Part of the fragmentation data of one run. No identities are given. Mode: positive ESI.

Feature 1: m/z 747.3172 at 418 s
strong (>30%): 273.028 184.074
medium (5-30%): 385.152 385.271 274.033 609.530 386.148
weak (<5%): 291.045 272.971 251.044 291.022 185.076 266.286 605.558 381.291 421.224 603.527 327.072 137.130 275.035 111.082 386.268

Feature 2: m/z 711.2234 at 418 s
strong (>30%): 273.028
medium (5-30%): 184.073 385.151 349.057 274.026 349.231 350.049 347.256 386.160 314.047 186.081
weak (<5%): 185.072 349.279 387.147 140.069 383.285 388.256 252.049 189.119 291.024 403.154 415.231

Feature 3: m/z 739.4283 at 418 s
strong (>30%): 184.074 273.029 313.275 599.495 377.264 600.502
medium (5-30%): 385.155 314.275 185.075 203.177 274.034 367.279 378.265 175.148 251.053 599.417 239.237 269.227 415.209 379.271 251.028 245.081

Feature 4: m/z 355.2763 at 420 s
strong (>30%): 184.074 264.269 265.271
medium (5-30%): 125.004 355.278 133.068 119.051 185.074 185.052 266.268 147.116 95.086 264.223 329.194 186.087 139.092 99.078 143.092 167.049 123.046 202.103 167.136

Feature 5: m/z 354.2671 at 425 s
strong (>30%): 184.074 264.266
medium (5-30%): 265.269 185.076 125.000
weak (<5%): 256.270 104.109 133.076 164.070

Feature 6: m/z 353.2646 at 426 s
strong (>30%): 184.073 264.270
medium (5-30%): 265.266 125.001 185.078
weak (<5%): 353.260 266.276 256.263 351.216 124.970

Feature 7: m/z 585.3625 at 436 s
strong (>30%): 264.265 274.093 167.037 538.513
medium (5-30%): 518.491 265.272 536.501 232.082 121.030 197.045 256.083 196.059 519.492 272.264 214.072 252.275 215.055 179.043 556.510 184.072 238.080 196.026

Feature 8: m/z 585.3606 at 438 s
strong (>30%): 274.086 264.267 197.048 167.036 538.521
medium (5-30%): 265.268 252.269 232.086 121.031 292.103 214.076 518.474 538.465 282.280 275.101 196.059 256.081 272.260 184.064 284.287 215.059 583.376

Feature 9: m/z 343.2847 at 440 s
strong (>30%): 184.074 264.273
medium (5-30%): 327.078 265.272 256.271 124.999 233.037 328.068
weak (<5%): 301.120 96.083 141.098

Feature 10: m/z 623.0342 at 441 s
strong (>30%): 540.005 623.031 477.987
medium (5-30%): 393.973 558.012 455.986 331.952 475.986 413.977 415.969 541.009 457.977 204.976 351.952 329.960 395.962 559.012 353.949 287.944 291.941 285.953 478.963

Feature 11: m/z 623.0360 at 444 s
strong (>30%): 540.005 623.036 477.991 558.016 475.991
medium (5-30%): 393.974 455.983 413.971 331.957 541.010 415.972 373.971 289.940 269.939 274.933 539.899 329.956 333.948 351.952 457.984 125.994 290.920

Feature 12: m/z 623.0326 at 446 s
strong (>30%): 540.003 623.030 477.988
medium (5-30%): 475.993 558.017 455.986 393.967 541.007 413.977 331.956 415.967 539.920 478.980 289.935 457.986 329.953 311.952 351.964 416.947 204.975 291.933 264.271

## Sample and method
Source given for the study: animalia
Instrument: maXis
Preparation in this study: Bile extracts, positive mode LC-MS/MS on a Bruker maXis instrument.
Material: bile
Method: positive mode LC-MS/MS, maXis
Study: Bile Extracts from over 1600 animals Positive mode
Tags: Bile Acids, Animals, Bile Salts
